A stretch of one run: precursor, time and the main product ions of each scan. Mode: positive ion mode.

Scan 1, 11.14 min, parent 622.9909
331.951 | 18; 351.957 | 15; 393.969 | 25; 413.978 | 16; 415.973 | 22; 455.984 | 19; 475.992 | 22; 477.990 | 37; 540.007 | 100; 558.016 | 34

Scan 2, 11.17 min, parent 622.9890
331.954 | 16; 351.961 | 12; 393.970 | 20; 415.974 | 20; 455.986 | 24; 475.993 | 19; 477.989 | 43; 540.005 | 100; 541.010 | 11; 558.016 | 30

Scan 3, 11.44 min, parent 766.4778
133.086 | 66; 147.078 | 30; 165.092 | 33; 177.112 | 26; 247.204 | 82; 291.230 | 100; 292.230 | 20; 335.254 | 18; 749.501 | 26; 750.501 | 22

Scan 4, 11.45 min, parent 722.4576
133.085 | 26; 147.084 | 27; 177.112 | 30; 211.133 | 17; 221.139 | 21; 247.204 | 45; 291.232 | 100; 292.234 | 22; 579.330 | 14; 705.479 | 14

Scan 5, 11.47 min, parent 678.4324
121.066 | 22; 133.085 | 36; 147.080 | 19; 149.094 | 14; 177.109 | 18; 247.207 | 69; 291.231 | 100; 292.234 | 20; 335.257 | 18; 661.453 | 32

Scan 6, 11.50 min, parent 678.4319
133.087 | 74; 147.080 | 18; 165.091 | 34; 177.114 | 23; 211.129 | 13; 247.205 | 83; 248.204 | 19; 291.231 | 100; 292.241 | 21; 661.450 | 13

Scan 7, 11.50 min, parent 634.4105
133.087 | 23; 147.080 | 12; 149.093 | 9; 163.114 | 13; 165.093 | 22; 177.114 | 19; 247.206 | 100; 248.204 | 19; 291.230 | 100; 617.425 | 15

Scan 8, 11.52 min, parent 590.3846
121.064 | 18; 133.086 | 39; 165.093 | 37; 247.206 | 100; 291.229 | 73; 292.237 | 21; 310.311 | 40; 573.397 | 20; 587.548 | 52; 588.548 | 25

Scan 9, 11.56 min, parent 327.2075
325.212 | 100

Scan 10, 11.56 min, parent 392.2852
129.056 | 77; 153.040 | 70; 165.091 | 72; 173.024 | 64; 179.034 | 73; 203.031 | 71; 210.133 | 70; 281.166 | 73; 390.289 | 88; 390.316 | 100

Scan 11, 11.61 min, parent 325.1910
95.086 | 100; 119.085 | 72; 143.138 | 42; 180.150 | 38; 182.108 | 50; 191.180 | 40; 213.026 | 41; 233.088 | 50; 282.168 | 41; 291.242 | 45

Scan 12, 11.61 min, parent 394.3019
169.089 | 33; 193.136 | 30; 221.093 | 32; 224.123 | 42; 273.157 | 29; 289.147 | 35; 291.167 | 100; 327.246 | 30; 350.205 | 35; 392.317 | 34

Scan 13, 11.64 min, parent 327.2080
139.073 | 8; 171.116 | 6; 194.131 | 5; 195.106 | 6; 218.188 | 6; 240.108 | 6; 260.112 | 7; 266.245 | 6; 310.301 | 10; 325.213 | 100

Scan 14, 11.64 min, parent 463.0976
223.063 | 49; 225.044 | 83; 226.042 | 19; 227.023 | 19; 281.051 | 23; 283.033 | 12; 285.011 | 13; 299.060 | 100; 300.061 | 22; 301.064 | 13

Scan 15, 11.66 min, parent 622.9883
303.232 | 12; 331.951 | 12; 393.969 | 23; 413.976 | 16; 415.971 | 15; 455.995 | 19; 475.992 | 22; 477.990 | 40; 540.006 | 100; 558.014 | 32

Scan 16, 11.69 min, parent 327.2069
123.047 | 6; 165.106 | 6; 168.177 | 7; 177.094 | 7; 197.079 | 9; 206.118 | 6; 256.264 | 7; 264.175 | 6; 267.144 | 6; 325.212 | 100

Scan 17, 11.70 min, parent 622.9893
331.951 | 21; 393.971 | 30; 413.975 | 19; 415.976 | 14; 455.986 | 23; 475.994 | 23; 477.990 | 41; 540.007 | 100; 541.010 | 9; 558.018 | 41

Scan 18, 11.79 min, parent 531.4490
95.087 | 99; 201.202 | 90; 225.113 | 71; 242.188 | 86; 245.072 | 75; 251.092 | 91; 327.236 | 84; 363.317 | 96; 529.346 | 81; 529.385 | 100

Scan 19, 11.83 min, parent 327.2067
111.120 | 18; 119.022 | 20; 123.082 | 19; 137.137 | 24; 149.137 | 19; 179.143 | 29; 213.064 | 41; 221.168 | 18; 282.172 | 25; 325.216 | 100

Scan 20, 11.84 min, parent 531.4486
96.047 | 25; 119.086 | 61; 125.097 | 36; 160.072 | 33; 249.106 | 41; 251.121 | 24; 305.245 | 41; 323.125 | 100; 370.235 | 24; 529.353 | 28

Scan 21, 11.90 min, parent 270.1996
131.084 | 12; 167.115 | 28; 168.101 | 59; 169.081 | 13; 169.101 | 12; 179.116 | 14; 207.148 | 35; 212.127 | 12; 225.159 | 100; 226.163 | 22

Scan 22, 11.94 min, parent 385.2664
110.057 | 48; 119.087 | 84; 135.116 | 70; 147.119 | 48; 163.150 | 57; 183.060 | 48; 221.189 | 45; 225.102 | 47; 333.275 | 100; 382.290 | 46

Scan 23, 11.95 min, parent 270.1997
98.061 | 13; 140.106 | 24; 142.086 | 6; 167.117 | 18; 168.102 | 36; 207.152 | 16; 208.152 | 8; 225.162 | 100; 226.141 | 9; 226.164 | 10

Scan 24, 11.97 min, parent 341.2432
123.081 | 64; 132.985 | 57; 136.109 | 61; 207.209 | 59; 250.133 | 77; 282.285 | 82; 297.149 | 61; 298.168 | 100; 323.196 | 65; 327.067 | 59

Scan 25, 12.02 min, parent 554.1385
223.063 | 82; 225.042 | 68; 266.998 | 18; 285.009 | 55; 299.061 | 100; 300.061 | 27; 303.019 | 19; 355.070 | 90; 356.070 | 42; 357.069 | 18

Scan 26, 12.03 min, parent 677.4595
128.036 | 29; 343.216 | 13; 348.247 | 13; 435.283 | 88; 495.274 | 15; 590.472 | 100; 591.485 | 41; 592.474 | 17; 659.510 | 21; 675.499 | 58

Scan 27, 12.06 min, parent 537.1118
225.042 | 4; 281.294 | 20; 282.278 | 100; 283.281 | 19; 285.007 | 5; 285.044 | 4; 299.062 | 9; 299.306 | 13; 303.022 | 7; 355.073 | 9

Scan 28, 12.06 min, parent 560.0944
223.061 | 72; 224.069 | 58; 227.039 | 89; 282.279 | 61; 299.064 | 100; 300.064 | 69; 301.062 | 91; 355.067 | 72; 357.069 | 61; 358.066 | 74

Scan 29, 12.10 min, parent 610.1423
167.055 | 31; 239.096 | 49; 285.009 | 46; 286.010 | 15; 299.061 | 46; 300.062 | 14; 303.017 | 14; 355.069 | 100; 356.067 | 25; 418.996 | 19

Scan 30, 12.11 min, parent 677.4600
321.165 | 16; 348.251 | 24; 417.277 | 18; 435.283 | 90; 436.294 | 17; 544.472 | 18; 572.464 | 20; 590.477 | 100; 615.505 | 24; 659.516 | 15

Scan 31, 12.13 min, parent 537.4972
281.295 | 13; 282.279 | 100; 283.283 | 18; 299.305 | 21

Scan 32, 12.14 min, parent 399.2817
135.117 | 34; 181.071 | 29; 263.174 | 57; 291.168 | 100; 293.137 | 31; 327.122 | 29; 336.226 | 44; 343.224 | 35; 381.277 | 42; 397.336 | 35

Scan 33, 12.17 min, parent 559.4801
125.096 | 69; 199.173 | 68; 223.061 | 100; 237.111 | 68; 270.103 | 71; 295.147 | 68; 300.299 | 73; 305.099 | 73; 376.308 | 97; 557.384 | 80

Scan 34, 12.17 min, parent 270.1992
98.062 | 14; 126.094 | 11; 140.106 | 26; 167.120 | 19; 168.103 | 36; 169.087 | 8; 169.102 | 9; 207.150 | 27; 225.160 | 100; 226.148 | 11

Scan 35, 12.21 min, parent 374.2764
104.066 | 77; 109.098 | 77; 195.115 | 68; 203.103 | 100; 203.152 | 74; 224.124 | 59; 275.164 | 69; 293.172 | 67; 313.163 | 60; 317.192 | 67

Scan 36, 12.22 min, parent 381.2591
180.102 | 23; 206.114 | 23; 234.112 | 53; 291.169 | 95; 292.171 | 38; 322.208 | 14; 336.194 | 16; 336.229 | 100; 337.231 | 30; 379.182 | 19

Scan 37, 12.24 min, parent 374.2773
153.119 | 66; 164.152 | 71; 196.146 | 70; 249.012 | 100; 271.200 | 69; 311.175 | 65; 317.206 | 85; 327.145 | 70; 329.267 | 67; 372.294 | 68

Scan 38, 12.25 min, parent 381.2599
126.092 | 30; 180.103 | 20; 206.122 | 26; 209.084 | 18; 225.160 | 25; 234.109 | 35; 235.115 | 19; 236.128 | 23; 291.172 | 52; 336.228 | 100

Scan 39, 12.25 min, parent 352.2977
109.100 | 73; 126.090 | 66; 163.074 | 100; 167.143 | 73; 169.078 | 58; 193.091 | 61; 209.076 | 60; 254.129 | 59; 308.140 | 71; 309.134 | 72

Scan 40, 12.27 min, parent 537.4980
281.296 | 12; 282.279 | 100; 283.283 | 16; 299.306 | 13

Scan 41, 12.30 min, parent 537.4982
254.247 | 5; 281.294 | 14; 282.279 | 100; 283.283 | 18; 299.305 | 17

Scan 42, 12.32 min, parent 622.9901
331.958 | 17; 393.972 | 18; 413.979 | 12; 415.971 | 17; 455.994 | 12; 475.999 | 30; 477.989 | 36; 540.006 | 100; 541.005 | 11; 558.016 | 27

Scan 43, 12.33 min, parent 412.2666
298.172 | 5; 376.320 | 100; 377.322 | 27; 378.321 | 4

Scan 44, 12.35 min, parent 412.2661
123.040 | 5; 376.318 | 100; 377.324 | 16; 378.325 | 4

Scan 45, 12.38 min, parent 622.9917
351.963 | 12; 393.974 | 11; 413.974 | 13; 415.973 | 21; 455.985 | 15; 475.995 | 21; 477.989 | 38; 540.007 | 100; 541.010 | 10; 558.015 | 37

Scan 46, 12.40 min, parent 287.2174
109.067 | 54; 109.101 | 91; 121.101 | 71; 161.097 | 51; 163.113 | 61; 165.127 | 100; 168.106 | 46; 179.143 | 62; 225.157 | 53; 269.229 | 61

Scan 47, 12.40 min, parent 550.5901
199.132 | 35; 229.054 | 27; 298.346 | 100; 299.306 | 34; 305.141 | 86; 306.143 | 48; 323.147 | 45; 355.066 | 32; 548.341 | 40; 548.853 | 30

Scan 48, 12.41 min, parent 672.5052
145.062 | 36; 233.226 | 20; 251.237 | 45; 280.264 | 65; 308.259 | 100; 309.262 | 27; 326.272 | 33; 330.270 | 15; 395.289 | 42; 413.301 | 39

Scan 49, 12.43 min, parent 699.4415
285.011 | 9; 287.194 | 16; 355.068 | 15; 359.024 | 13; 409.251 | 7; 427.253 | 29; 554.442 | 8; 669.476 | 100; 670.479 | 17; 671.482 | 10

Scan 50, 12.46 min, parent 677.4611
348.249 | 23; 435.284 | 100; 436.293 | 22; 544.469 | 12; 551.331 | 15; 573.462 | 12; 590.474 | 89; 591.476 | 26; 592.484 | 12; 659.497 | 24

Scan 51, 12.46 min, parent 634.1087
223.065 | 62; 227.041 | 36; 300.063 | 37; 301.058 | 65; 302.059 | 33; 355.069 | 38; 356.070 | 72; 357.066 | 100; 358.070 | 95; 359.064 | 36

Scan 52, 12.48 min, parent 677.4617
128.031 | 26; 348.260 | 15; 435.283 | 100; 436.285 | 20; 572.462 | 14; 590.476 | 67; 591.472 | 30; 659.492 | 29; 660.504 | 11; 675.492 | 14

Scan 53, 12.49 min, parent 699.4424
287.194 | 9; 299.060 | 8; 355.067 | 15; 359.026 | 12; 427.255 | 35; 428.260 | 10; 457.264 | 10; 669.479 | 100; 670.484 | 31; 671.486 | 16

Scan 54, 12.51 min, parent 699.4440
225.037 | 12; 287.197 | 16; 299.068 | 17; 355.073 | 26; 359.025 | 13; 376.317 | 15; 427.256 | 34; 669.480 | 100; 670.475 | 37; 671.486 | 13

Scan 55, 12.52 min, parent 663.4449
421.272 | 48; 439.198 | 35; 495.261 | 50; 496.271 | 39; 552.328 | 37; 558.449 | 28; 576.463 | 100; 645.484 | 33; 660.451 | 29; 661.450 | 28

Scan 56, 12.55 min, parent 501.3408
161.095 | 84; 179.099 | 66; 192.078 | 71; 211.021 | 65; 227.020 | 83; 228.991 | 92; 237.118 | 77; 284.277 | 67; 310.126 | 70; 485.321 | 100

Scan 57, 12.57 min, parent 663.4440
421.270 | 85; 439.211 | 40; 495.262 | 100; 496.269 | 68; 551.333 | 89; 576.449 | 29; 607.394 | 87; 608.395 | 55; 645.482 | 27; 661.447 | 31

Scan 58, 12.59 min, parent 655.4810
106.052 | 50; 145.060 | 91; 233.224 | 37; 251.234 | 72; 280.264 | 100; 281.266 | 34; 308.260 | 99; 326.268 | 48; 395.290 | 46; 413.298 | 46

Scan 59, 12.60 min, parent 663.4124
311.300 | 21; 421.268 | 48; 439.202 | 42; 495.264 | 100; 496.268 | 25; 551.334 | 69; 552.332 | 30; 576.461 | 21; 607.390 | 60; 661.498 | 22

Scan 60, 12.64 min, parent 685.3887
163.064 | 32; 369.245 | 34; 413.244 | 39; 496.276 | 71; 497.280 | 55; 552.327 | 38; 553.340 | 100; 609.398 | 87; 655.472 | 90; 665.453 | 48

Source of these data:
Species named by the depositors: Colostethus panamansis
Instrument: maXis
Study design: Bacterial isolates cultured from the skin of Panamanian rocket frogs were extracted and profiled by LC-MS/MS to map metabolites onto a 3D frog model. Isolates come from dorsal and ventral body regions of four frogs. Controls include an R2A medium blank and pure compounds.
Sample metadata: medium: R2A broth; extract: ethyl acetate; setting: dorsal skin
Project: 3D molecular cartography of the Panamanian rocket frog Colostethus panamansis (Dendrobatidae)
Accession: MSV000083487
